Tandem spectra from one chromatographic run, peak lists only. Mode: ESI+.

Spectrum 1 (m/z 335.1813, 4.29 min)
106.9378: 53
107.0819: 61
132.9824: 79
137.0667: 76
155.0409: 48
160.0094: 48
166.8742: 53
167.0619: 46
180.1003: 42
181.1113: 57
195.2465: 59
198.1383: 72
204.9079: 55
209.7714: 63
221.0729: 59
225.1129: 65
243.1015: 44
263.1680: 81
265.1380: 77
272.1320: 83
281.1494: 74
287.0740: 85
290.2527: 94
291.1622: 79
292.8934: 85
295.0844: 74
302.9416: 111
320.1827: 48
329.1013: 90
331.2133: 52
333.1286: 52
333.1593: 68
335.1846: 999

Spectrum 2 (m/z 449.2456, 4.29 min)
109.0247: 303
117.9971: 331
119.0827: 296
136.0526: 317
167.1108: 276
183.0962: 296
215.0712: 289
235.1273: 289
235.1609: 317
237.1766: 324
244.1795: 386
263.1551: 303
263.8368: 351
265.1056: 303
265.1413: 331
273.1344: 282
289.1957: 289
291.1282: 296
303.1599: 338
309.1766: 276
311.0670: 282
319.0760: 324
333.1686: 289
334.1175: 276
341.2348: 282
357.1298: 282
378.2212: 289
379.1043: 289
393.2433: 282
399.1380: 324
409.7208: 303
421.2506: 303
430.2485: 282
431.2304: 475
447.2424: 999
449.2434: 902

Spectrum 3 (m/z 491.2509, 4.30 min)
117.0628: 531
139.1156: 552
167.0696: 552
167.1031: 479
176.0737: 437
177.1317: 500
190.0996: 479
191.0751: 406
193.0887: 375
195.1019: 572
233.0748: 375
245.1384: 427
253.1303: 406
255.1705: 489
278.1870: 385
281.1861: 406
288.8878: 520
293.1762: 479
309.1078: 427
317.1094: 479
319.1258: 489
323.1777: 520
331.1010: 416
335.1661: 479
357.0959: 448
364.1108: 375
375.1039: 427
426.2080: 395
473.2246: 645
474.1863: 489
475.2479: 718
475.2835: 448
484.2467: 458
488.2253: 468
489.2493: 666
491.2538: 999

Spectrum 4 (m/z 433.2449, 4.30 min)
179.0707: 606
205.9892: 721
210.1146: 819
219.0592: 606
225.1368: 999
235.1273: 835
235.8634: 786
242.2024: 655
243.2070: 704
273.1015: 835
292.1921: 852
298.1523: 999
300.1903: 638
303.1391: 671
311.2180: 671
319.1462: 655
331.3582: 753
337.2097: 622
343.1862: 917
365.1407: 655
371.1133: 671
377.2194: 606
378.8795: 622
383.1142: 786
394.9064: 655
395.2031: 688
401.2283: 573
403.1962: 589
413.1565: 655
415.2343: 638
417.2242: 638
430.3145: 589
431.1689: 622
431.2411: 868
431.3267: 606

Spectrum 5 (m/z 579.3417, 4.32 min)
127.0752: 257
137.0598: 270
149.1356: 355
167.0749: 233
173.0549: 239
189.1624: 294
199.1259: 288
213.0185: 331
243.1514: 392
251.1773: 251
267.1547: 227
293.0504: 276
294.1417: 233
310.1273: 233
322.0090: 288
323.1923: 208
335.1664: 221
337.1023: 276
350.2021: 208
353.2253: 239
362.2260: 239
373.0717: 233
376.1613: 208
410.1524: 257
453.0093: 215
457.1448: 227
465.2833: 306
467.2345: 227
503.2950: 368
524.6825: 245
541.0291: 282
547.2831: 288
560.2662: 215
577.3182: 435
577.3850: 478
579.3339: 999

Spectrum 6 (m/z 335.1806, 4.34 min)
120.9821: 235
121.1091: 187
135.0539: 326
135.0817: 235
137.1274: 235
138.8482: 219
141.0166: 203
155.0806: 230
173.1230: 150
173.2121: 214
179.0682: 155
191.1412: 192
221.9588: 150
225.1101: 230
230.9407: 272
236.1572: 150
237.1002: 171
239.0903: 198
243.2103: 246
253.1716: 219
255.0022: 299
262.7357: 198
268.0891: 240
275.1646: 214
277.1425: 176
277.1764: 182
287.2530: 150
293.1730: 160
302.9245: 139
310.1027: 214
312.1178: 262
319.1971: 139
332.2830: 246
333.1619: 160
333.2030: 150
335.1848: 999

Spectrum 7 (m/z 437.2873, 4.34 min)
155.0410: 309
179.1161: 323
207.9823: 272
228.0942: 316
235.0909: 389
235.1306: 257
240.1347: 264
247.1339: 309
250.3137: 301
251.1489: 279
254.1353: 433
264.1765: 367
269.1069: 309
335.1809: 206
346.8465: 228
353.1916: 228
358.3762: 264
379.1278: 294
381.2118: 338
391.2568: 250
398.0932: 228
398.2322: 198
398.9673: 184
399.1383: 338
409.1533: 198
417.2484: 272
419.2677: 198
420.2670: 279
429.1843: 367
431.1493: 330
434.7897: 228
435.1508: 287
435.1951: 242
435.2412: 691
435.2636: 698
437.2861: 999

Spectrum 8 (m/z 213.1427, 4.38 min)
107.0820: 716
110.0559: 603
110.9724: 848
117.9993: 754
119.0872: 792
125.0171: 848
131.0752: 999
135.1187: 811
137.0948: 773
175.1475: 923
186.0437: 641
195.1385: 678
196.0986: 528
197.0194: 547
209.0458: 942

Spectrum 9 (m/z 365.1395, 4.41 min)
107.0861: 119
149.0236: 172
151.0691: 114
151.1083: 111
162.0982: 125
167.0670: 125
169.0228: 125
172.0873: 128
172.1134: 114
203.1169: 111
207.0933: 96
216.0852: 149
219.1240: 102
245.1352: 93
250.0553: 99
251.1657: 160
253.1587: 143
254.8717: 143
263.0905: 178
265.1931: 143
270.2375: 111
279.7927: 82
286.0934: 143
293.1659: 84
307.9750: 131
328.0333: 178
329.1301: 102
331.2096: 149
339.0616: 84
345.1394: 102
347.1885: 131
349.2253: 102
356.8063: 146
363.1765: 137
363.2199: 172
365.1376: 999

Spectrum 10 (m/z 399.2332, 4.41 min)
145.0631: 615
147.1176: 295
159.1620: 769
167.0670: 307
191.1383: 461
206.9959: 512
214.1323: 615
239.0316: 487
252.1337: 410
258.1039: 436
261.1120: 999
268.1150: 410
279.2270: 384
285.1415: 525
289.1246: 563
306.1614: 487
315.2584: 436
318.6921: 269
321.0629: 589
328.1883: 512
335.2134: 589
337.1293: 397
340.1656: 436
361.2632: 602
363.1732: 359
363.2529: 474
375.2195: 551
377.1342: 512
379.2769: 538
383.1984: 461
396.1929: 320
397.1244: 487
397.1799: 641
397.2290: 718
397.2791: 500

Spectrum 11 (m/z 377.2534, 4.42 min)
106.8843: 312
124.9881: 302
155.1102: 330
161.1013: 495
165.1252: 257
174.8003: 202
185.0810: 284
187.0793: 541
209.0945: 385
213.0328: 541
216.0033: 449
217.1427: 284
218.1440: 422
242.2147: 376
253.1144: 477
260.1641: 293
261.1023: 174
267.1902: 247
274.0693: 513
277.0826: 266
279.1140: 477
286.2012: 431
293.1761: 376
314.8627: 229
318.1842: 330
325.0983: 339
330.1781: 422
338.1496: 229
346.7312: 165
359.2440: 999
359.3335: 119
361.2073: 275
362.2142: 358
363.2036: 257
375.1719: 706
375.2079: 330

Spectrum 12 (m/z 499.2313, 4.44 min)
134.9634: 362
137.0524: 268
155.0753: 299
156.0981: 354
188.9703: 346
207.0471: 315
208.1024: 283
219.0470: 260
243.1538: 330
251.1608: 236
261.1070: 999
262.1090: 299
269.0800: 338
272.0987: 307
273.0977: 260
273.1371: 291
275.1705: 346
281.0421: 275
285.0805: 268
325.0960: 370
327.2329: 315
365.1324: 346
369.2094: 299
383.2108: 291
385.0755: 307
387.2149: 527
393.0410: 268
416.1472: 307
425.2544: 260
435.3116: 291
440.1420: 244
466.2786: 307
466.7901: 315
496.9774: 307
497.2235: 385
497.2725: 503

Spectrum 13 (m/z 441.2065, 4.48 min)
86.0486: 81
107.0840: 118
125.0994: 105
133.0995: 70
165.0920: 86
169.0952: 81
188.1261: 125
193.0749: 88
196.9801: 88
199.8116: 93
212.1216: 88
226.9982: 93
229.0841: 88
240.0081: 105
267.1121: 81
279.1040: 105
290.1340: 74
295.2313: 93
312.1737: 72
329.2004: 67
331.1553: 95
331.3545: 121
345.7609: 77
387.1686: 105
393.2943: 118
396.7001: 128
397.1760: 70
401.1405: 81
403.2041: 74
413.1240: 116
421.2505: 72
424.2051: 74
437.9949: 74
439.1879: 105
439.2788: 88
441.2101: 999

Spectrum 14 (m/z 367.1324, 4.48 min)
89.9412: 174
103.0306: 137
133.0995: 152
173.2224: 76
199.9664: 61
217.0107: 110
229.2136: 165
238.1554: 97
240.0050: 134
244.0240: 107
253.0954: 125
253.1334: 97
255.1323: 97
267.1569: 165
278.7849: 91
287.2055: 79
288.0122: 100
293.1796: 122
295.0877: 97
309.1673: 128
310.1935: 73
323.1311: 131
331.1806: 131
335.9499: 128
340.1803: 100
344.1233: 177
347.1428: 100
362.3506: 67
364.7262: 85
365.1278: 475
365.1929: 244
365.2239: 128
367.1369: 999

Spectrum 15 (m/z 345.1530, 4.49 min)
97.1020: 295
105.0347: 247
105.0428: 306
112.0462: 199
113.0619: 215
114.1289: 344
118.0727: 269
127.0728: 414
155.0642: 242
160.1252: 258
163.0761: 279
173.0824: 258
181.0443: 188
185.0810: 263
192.0364: 263
194.0773: 247
207.0933: 183
217.1926: 177
219.0680: 258
227.0671: 177
232.9168: 188
249.1780: 231
253.0859: 263
254.1446: 301
267.2585: 231
301.0772: 269
303.1495: 193
307.0222: 263
307.2175: 242
309.2093: 172
311.1723: 188
319.1435: 231
327.1255: 215
337.2170: 269
343.0387: 193
345.1512: 999

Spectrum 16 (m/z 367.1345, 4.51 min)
107.0283: 89
110.9743: 92
119.0761: 52
160.0873: 94
161.0002: 96
197.8329: 92
209.0540: 105
243.0920: 109
243.1696: 46
249.1370: 102
250.1527: 118
251.1579: 68
261.1504: 85
272.9730: 76
277.0758: 68
293.7965: 98
307.0883: 76
322.9413: 44
323.0808: 92
329.2418: 63
331.1587: 79
341.1426: 59
347.1945: 81
350.7527: 39
365.0226: 111
365.1328: 419
365.1961: 170
365.2393: 81
367.1362: 999

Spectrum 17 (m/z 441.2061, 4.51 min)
121.1002: 111
145.0990: 106
164.9359: 92
166.9435: 103
168.1776: 135
179.0013: 145
185.7964: 124
203.1508: 130
205.1044: 108
219.1562: 180
229.0930: 114
241.0574: 103
253.1111: 95
258.9614: 127
261.1054: 92
261.1826: 74
285.1313: 87
307.1825: 87
325.1555: 90
333.1792: 116
336.0628: 95
346.9942: 137
352.2005: 111
367.1208: 87
380.2869: 100
399.4678: 106
413.1642: 92
414.1398: 111
421.2502: 114
423.2011: 108
423.2597: 116
425.2303: 127
438.2905: 85
439.2237: 103
439.2535: 137
441.2111: 999

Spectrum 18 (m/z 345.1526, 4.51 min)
101.0622: 170
105.0424: 91
109.0246: 141
111.0477: 150
113.0597: 113
115.0792: 104
117.0024: 91
143.0825: 123
155.0680: 94
163.0747: 212
164.0807: 242
164.8005: 111
173.0827: 101
181.0549: 96
185.1107: 72
202.1054: 91
209.1116: 84
217.1049: 335
227.1270: 81
233.7923: 84
246.1239: 116
255.1735: 91
261.1151: 81
262.1001: 72
265.0633: 89
267.8704: 89
270.0672: 99
271.8692: 101
273.1473: 131
286.2380: 173
289.0330: 76
295.0157: 111
296.0901: 113
326.2403: 131
327.2297: 133
345.1521: 999

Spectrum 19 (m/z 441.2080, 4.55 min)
98.1049: 86
127.0706: 94
131.0866: 60
135.1187: 89
167.0337: 117
171.1045: 107
175.1269: 123
209.0543: 130
232.0794: 73
237.0603: 70
250.0712: 86
255.0372: 83
257.1425: 78
261.1122: 99
293.2173: 112
309.2270: 55
322.1732: 63
323.1421: 117
323.9512: 110
335.3412: 91
367.2243: 91
378.9727: 99
397.1564: 81
401.2086: 83
404.2562: 70
420.2220: 97
438.1452: 94
439.1332: 55
439.1707: 91
439.2311: 172
441.2068: 999

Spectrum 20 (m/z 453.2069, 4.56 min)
107.0841: 156
137.0598: 136
139.0030: 205
155.1004: 180
204.0428: 136
217.1458: 189
233.1266: 136
235.1550: 156
252.1244: 128
255.0531: 217
261.1061: 221
263.1586: 136
303.1427: 140
305.1595: 136
309.1669: 241
315.1293: 201
316.1392: 120
317.1273: 132
323.0670: 169
330.0445: 177
331.1230: 160
339.1132: 193
352.3579: 136
377.2505: 124
381.2039: 173
402.2339: 152
407.2310: 156
425.0462: 169
425.1693: 128
433.2277: 156
437.1584: 341
448.7069: 128
451.1302: 124
451.1894: 293
451.2668: 999
453.2039: 678

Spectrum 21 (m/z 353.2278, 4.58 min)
112.9731: 69
113.0958: 111
166.0653: 73
183.0639: 90
205.1189: 119
209.1147: 67
210.1175: 65
211.9304: 52
219.0976: 101
230.0371: 71
232.1794: 59
234.9505: 90
245.0637: 73
259.2116: 52
261.0221: 90
261.0864: 88
265.1997: 82
277.1789: 107
281.2096: 63
285.2694: 73
288.2049: 69
299.0880: 50
304.9682: 69
305.0412: 59
305.9109: 90
311.1234: 107
315.9728: 77
317.2512: 67
318.1879: 96
327.3237: 67
335.1699: 77
337.0893: 71
337.2208: 75
348.8881: 42
351.2208: 75
353.2308: 999

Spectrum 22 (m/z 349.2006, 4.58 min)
120.0600: 146
133.1042: 169
139.1109: 146
160.0623: 126
173.0810: 262
185.0730: 116
191.0669: 202
196.0929: 156
201.1143: 166
212.8238: 96
213.1462: 126
230.1126: 129
241.0485: 100
251.0920: 136
261.2086: 136
269.1133: 116
277.2153: 116
286.2451: 143
289.7715: 173
292.1616: 126
293.1252: 100
293.2119: 289
295.2213: 106
300.2422: 100
304.1172: 146
313.1735: 110
315.1561: 123
329.2097: 189
333.1651: 120
333.2067: 96
336.9358: 136
337.0893: 90
339.1314: 189
347.1724: 100
347.2245: 133
349.1959: 999

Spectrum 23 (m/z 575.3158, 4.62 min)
104.1162: 410
121.9361: 423
139.0520: 461
165.1200: 563
213.1575: 615
241.1285: 756
245.2099: 615
246.8989: 435
249.1495: 487
261.1440: 461
262.1098: 487
265.1799: 577
290.1338: 461
319.1824: 500
333.2119: 474
335.1439: 538
336.1613: 512
337.1006: 999
337.1924: 973
339.0907: 500
385.2478: 589
387.1879: 730
391.2008: 448
419.2346: 538
437.2285: 512
459.2827: 756
487.3258: 435
511.2735: 563
519.2884: 525
523.3284: 500
554.1669: 435
560.3232: 512
561.3588: 538
567.1693: 410
573.2899: 448
575.3124: 973

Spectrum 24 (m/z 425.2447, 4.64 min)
151.9704: 218
157.9736: 213
177.0465: 199
187.0244: 306
193.1380: 199
204.1076: 276
205.1468: 179
249.1177: 194
251.1985: 165
265.1445: 175
267.1538: 184
269.1778: 175
277.1549: 179
281.1420: 262
287.2082: 257
292.9881: 155
293.2061: 175
295.1787: 189
303.1383: 179
306.7321: 155
312.2223: 155
323.1841: 170
333.0987: 233
366.2055: 189
381.1989: 204
387.2264: 233
388.2533: 223
389.2343: 194
407.2003: 209
407.2552: 252
409.1721: 204
410.2074: 189
422.2264: 209
423.2212: 999
423.2513: 155
423.2621: 359

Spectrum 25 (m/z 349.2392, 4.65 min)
109.0951: 656
155.1024: 515
179.9716: 812
207.1014: 609
213.0206: 297
213.9716: 250
219.0970: 906
221.1197: 593
230.0727: 422
249.1051: 343
254.1313: 749
264.1498: 593
267.1245: 546
288.1298: 687
289.0359: 515
293.2020: 624
296.8813: 469
313.1796: 593
322.6583: 765
325.8840: 546
329.1727: 390
347.0418: 640
347.1820: 999

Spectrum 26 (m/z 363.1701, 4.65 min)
107.0446: 407
108.8727: 55
149.1278: 314
167.0667: 999
178.0649: 342
209.1112: 314
221.1019: 407
235.0718: 435
241.0910: 472
249.1499: 555
267.1570: 157
279.1166: 518
305.2315: 379
306.1294: 416
313.1197: 305
317.1795: 240
319.2245: 351
325.1801: 240
336.9385: 398
341.0134: 314
342.8057: 333
345.2385: 351
346.1673: 287
347.1864: 296
352.7268: 389
361.1631: 407
361.1989: 675
361.2367: 296
361.2784: 416

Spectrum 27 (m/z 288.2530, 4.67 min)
87.9009: 285
106.0769: 268
120.0793: 154
129.0885: 166
135.0790: 177
147.0521: 263
159.1059: 234
169.1622: 274
175.0948: 257
177.1021: 103
181.0948: 263
192.0939: 251
209.1602: 200
210.1833: 166
233.1837: 245
235.2092: 257
236.0525: 223
240.1247: 228
249.1523: 131
252.0573: 205
252.1205: 205
252.2305: 999
253.0854: 268
253.2166: 320
253.2410: 188
255.0937: 177
269.1942: 228
269.7039: 103
270.2369: 422
280.1252: 291
286.2707: 268

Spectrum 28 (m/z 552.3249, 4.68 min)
97.0646: 525
124.9989: 515
180.0731: 424
181.1216: 444
184.0624: 464
221.1582: 414
235.1055: 414
272.1281: 605
282.1375: 454
283.0844: 424
296.0692: 424
315.0493: 474
315.1658: 626
331.1836: 464
337.0335: 505
337.1000: 525
347.1754: 464
349.1474: 424
363.1990: 515
393.2224: 747
409.1601: 787
437.2113: 575
453.2790: 484
472.3104: 616
472.6912: 464
480.2681: 414
489.2603: 565
506.2671: 444
517.3166: 464
542.9642: 464
549.3016: 807
549.4486: 484
550.2094: 434
550.2921: 535
550.3887: 424
552.3206: 999

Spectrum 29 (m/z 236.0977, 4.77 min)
109.1017: 464
115.0730: 143
118.1161: 428
157.0749: 89
163.0806: 348
172.1032: 357
172.1476: 321
177.0894: 999
180.1352: 259
184.2104: 205
189.1105: 366
193.0834: 518
193.1249: 232
195.1077: 437
200.9388: 268
202.1793: 437
203.0775: 419
209.0458: 375
210.0600: 482
218.1501: 366
227.0585: 312
234.0789: 241
236.0965: 642

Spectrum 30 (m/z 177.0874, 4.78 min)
109.0517: 160
116.9809: 263
132.0042: 216
143.0731: 283
143.9721: 247
153.1360: 103
156.0690: 299
158.0065: 221
167.1983: 201
169.0099: 232
175.1400: 190
177.0889: 999

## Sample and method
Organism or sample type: Homo sapiens
Instrument: maXis
Preparation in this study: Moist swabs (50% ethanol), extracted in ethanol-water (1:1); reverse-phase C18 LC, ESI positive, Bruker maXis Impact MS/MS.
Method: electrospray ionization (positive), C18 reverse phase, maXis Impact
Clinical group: healthy
Material: skin swab
Extract: ethanol-water (1:1)
Data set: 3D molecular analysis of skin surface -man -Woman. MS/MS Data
